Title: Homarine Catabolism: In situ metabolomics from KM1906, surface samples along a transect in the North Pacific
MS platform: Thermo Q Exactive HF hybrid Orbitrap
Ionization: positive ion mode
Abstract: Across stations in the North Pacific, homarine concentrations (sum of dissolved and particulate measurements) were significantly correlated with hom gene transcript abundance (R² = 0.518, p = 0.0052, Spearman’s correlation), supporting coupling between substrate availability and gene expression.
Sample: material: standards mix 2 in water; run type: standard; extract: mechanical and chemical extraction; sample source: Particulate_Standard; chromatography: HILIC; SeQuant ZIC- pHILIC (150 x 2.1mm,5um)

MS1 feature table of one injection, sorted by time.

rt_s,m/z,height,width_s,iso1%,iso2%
1152,114.559,1.4e5,19,-,-
1152,227.247,4.9e4,48,-,-
1152,183.078,4.1e4,59,-,-
1152,228.019,2.9e4,6,-,-
1152,122.687,2.8e4,19,-,-
1153,146.980,1.3e5,90,-,-
1153,116.071,3.7e4,5,-,-
1153,140.997,9.8e4,68,-,-
1153,227.249,5.1e4,7,-,-
1153,99.988,3.3e4,12,-,-
1153,647.885,3.1e4,10,-,-
1153,139.123,3.0e4,11,-,-
1153,164.136,3.0e4,21,-,-
1154,102.128,3.2e4,24,-,-
1155,153.033,3.0e4,5,-,-
1155,153.091,2.9e4,11,-,-
1157,523.896,4.3e4,52,-,-
1157,167.062,2.9e4,14,-,-
1158,122.547,8.4e4,15,-,-
1158,197.995,4.1e4,15,-,-
1158,97.065,3.1e4,13,-,-
1158,230.085,2.8e4,9,-,-
1159,159.008,3.9e4,44,-,-
1159,171.138,3.5e4,43,-,-
1159,85.051,3.2e4,10,-,-
1160,274.274,4.6e4,10,-,-
1160,254.999,2.9e4,10,-,-
1161,83.536,9.5e4,5,-,-
1162,118.123,4.1e4,25,-,-
1162,123.396,3.0e4,20,-,-
1162,141.014,2.8e4,5,-,-
1162,498.918,2.8e4,8,-,-
1163,135.102,3.9e4,42,-,-
1163,126.035,3.7e4,65,-,-
1163,144.138,3.0e4,18,-,-
1163,304.248,2.8e4,18,-,-
1163,343.296,3.5e4,45,-,-
1163,122.687,3.1e4,16,-,-
1163,155.107,2.8e4,36,-,-
1164,145.028,4.5e4,95,-,-
1164,167.107,4.0e4,7,-,-
1164,123.117,3.0e4,44,-,-
1164,109.065,2.8e4,8,-,-
1166,115.123,2.8e4,15,-,-
1167,216.095,6.6e4,9,-,-
1167,543.942,3.3e4,30,-,-
1168,181.122,2.8e4,8,-,-
1169,73.065,2.9e4,24,-,-
1170,360.181,3.3e4,5,-,-
1170,201.001,3.0e4,17,-,-
1170,175.990,2.9e4,9,-,-
1170,603.894,2.8e4,7,-,-
1171,500.949,3.6e4,15,-,-
1171,84.064,2.8e4,12,-,-
1172,73.532,1.0e5,19,-,-
1172,106.038,3.2e4,84,-,-
1172,239.964,2.8e4,18,-,-
1173,189.160,2.9e4,14,-,-
1173,141.114,2.8e4,8,-,-
1174,173.081,3.9e4,12,-,-
1174,236.953,3.3e4,10,-,-
1174,115.012,3.0e4,6,-,-
1174,502.915,2.9e4,16,-,-
1175,142.048,3.6e4,15,-,-
1175,99.988,3.3e4,13,-,-
1176,243.017,3.6e4,29,-,-
1177,125.020,1.3e5,115,-,-
1177,101.028,7.8e4,101,-,-
1177,214.972,5.0e4,30,-,-
1177,397.972,3.6e4,28,-,-
1177,198.149,3.1e4,11,-,-
1178,161.013,3.1e4,7,-,-
1178,122.097,3.0e4,27,-,-
1179,99.067,3.9e4,113,-,-
1180,96.081,4.6e4,38,-,-
1180,327.001,3.6e4,24,-,-
1180,125.096,3.2e4,20,-,-
1181,227.251,4.3e4,10,-,-
1181,175.990,3.4e4,7,-,-
1181,260.009,2.9e4,4,-,-
1182,141.091,3.2e4,4,-,-
1183,168.044,1.8e5,330,-,-
1183,239.128,3.2e4,8,-,-
1183,98.990,2.9e4,11,-,-
1184,77.039,1.0e5,17,-,-
1184,236.073,8.4e4,21,-,-
1184,227.248,5.4e4,24,-,-
1184,211.062,4.4e4,21,-,-
1184,398.968,3.1e4,9,-,-
1185,123.055,1.9e5,47,-,-
1185,127.073,1.8e5,7,-,-
1185,120.056,1.7e5,6,-,-
1185,96.056,1.5e5,10,-,-
1185,80.050,1.4e5,15,-,-
1185,113.046,1.4e5,12,-,-
1185,216.095,1.2e5,45,-,-
1185,98.072,1.2e5,10,-,-
1185,125.071,1.0e5,100,-,-
1185,136.062,9.5e4,19,-,-
1185,97.051,7.6e4,9,-,-
1185,110.072,7.5e4,14,-,-
1185,336.123,7.4e4,40,-,-
1185,107.061,7.1e4,9,-,-
1185,121.051,6.6e4,9,-,-
1185,70.041,6.5e4,14,-,-
1185,97.077,6.3e4,22,-,-
1185,126.078,6.3e4,3,-,-
1185,86.097,6.3e4,5,-,-
1185,111.067,5.8e4,9,-,-
1185,128.057,5.1e4,5,-,-
1185,240.069,5.0e4,5,-,-
1185,152.068,3.9e4,6,-,-
1185,267.977,3.7e4,29,-,-
1185,102.536,3.7e4,7,-,-
1185,167.107,3.5e4,21,-,-
1185,84.081,3.5e4,9,-,-
1185,169.122,3.4e4,6,-,-
1185,105.070,3.4e4,7,-,-
1185,73.077,3.2e4,22,-,-
1185,316.000,3.0e4,50,-,-
1186,223.097,1.3e5,151,-,-
1186,99.056,9.1e4,15,-,-
1186,111.056,8.5e4,17,-,-
1186,359.139,7.9e4,16,-,-
1186,84.056,7.5e4,15,-,-
1186,89.072,5.6e4,17,-,-
1186,135.067,5.2e4,5,-,-
1186,392.288,4.3e4,41,-,-
1186,99.067,4.2e4,62,-,-
1186,120.081,4.0e4,7,-,-
1186,122.060,3.8e4,14,-,-
1186,106.066,3.4e4,13,-,-
1186,353.936,3.4e4,16,-,-
1186,213.972,3.1e4,8,-,-
1186,128.019,3.0e4,7,-,-
1186,123.919,2.8e4,14,-,-
1186,253.952,2.7e4,16,-,-
1187,60.058,1.5e5,120,-,-
1187,183.078,4.0e4,9,-,-
1187,112.087,3.6e4,8,-,-
1187,251.985,3.3e4,16,-,-
1187,122.072,3.3e4,9,-,-
1187,98.061,3.2e4,4,-,-
1188,69.045,1.2e5,15,-,-
1188,213.077,5.1e4,19,-,-
1188,126.066,5.1e4,30,-,-
1188,278.995,4.3e4,10,-,-
1188,83.039,4.1e4,40,-,-
1188,98.978,3.7e4,55,-,-
1188,142.123,3.6e4,32,-,-
1188,167.013,3.3e4,12,-,-
1188,117.103,3.0e4,15,-,-
1189,180.073,4.4e4,14,-,-
1189,113.071,4.0e4,16,-,-
1189,73.065,3.5e4,36,-,-
1189,229.199,2.9e4,12,-,-
1190,77.039,1.0e5,16,-,-
1190,91.042,7.4e4,28,-,-
1190,215.019,5.4e4,6,-,-
1190,102.128,3.1e4,41,-,-
1191,259.148,1.6e5,32,-,-
1191,334.090,9.3e4,43,-,-
1191,144.138,4.6e4,18,-,-
1191,271.274,4.2e4,39,-,-
1191,375.116,4.0e4,14,-,-
1191,99.971,2.8e4,11,-,-
1191,177.055,1.4e5,578,-,-
1191,124.004,8.2e4,144,-,-
1191,324.077,5.6e4,34,-,-
1191,108.045,4.5e4,12,-,-
1191,254.999,4.3e4,16,-,-
1191,88.051,4.1e4,19,-,-
1191,290.269,3.3e4,10,-,-
1191,98.990,2.8e4,20,-,-
1191,228.019,2.8e4,5,-,-
1192,73.532,1.0e5,14,-,-
1192,416.979,5.1e4,43,-,-
1192,220.133,5.0e4,17,-,-
1192,139.123,4.0e4,11,-,-
1192,186.185,3.8e4,10,-,-
1192,261.006,3.8e4,39,-,-
1192,502.915,3.6e4,11,-,-
1192,208.967,3.3e4,7,-,-
1192,605.894,3.2e4,14,-,-
1192,112.076,3.1e4,27,-,-
1193,262.050,4.6e4,17,-,-
1193,98.097,2.9e4,9,-,-
1194,241.155,3.6e4,21,-,-
1194,498.916,3.3e4,19,-,-
1195,123.007,7.7e4,255,-,-
1195,116.071,4.4e4,32,-,-
1195,99.988,3.7e4,37,-,-
1195,173.081,3.3e4,12,-,-
1196,438.998,4.9e4,129,-,-
1196,228.232,4.8e4,23,-,-
1196,96.053,4.2e4,55,-,-
1196,106.038,3.8e4,10,-,-
1196,128.019,3.5e4,6,-,-
1196,111.081,3.3e4,6,-,-
1196,177.026,2.8e4,14,-,-
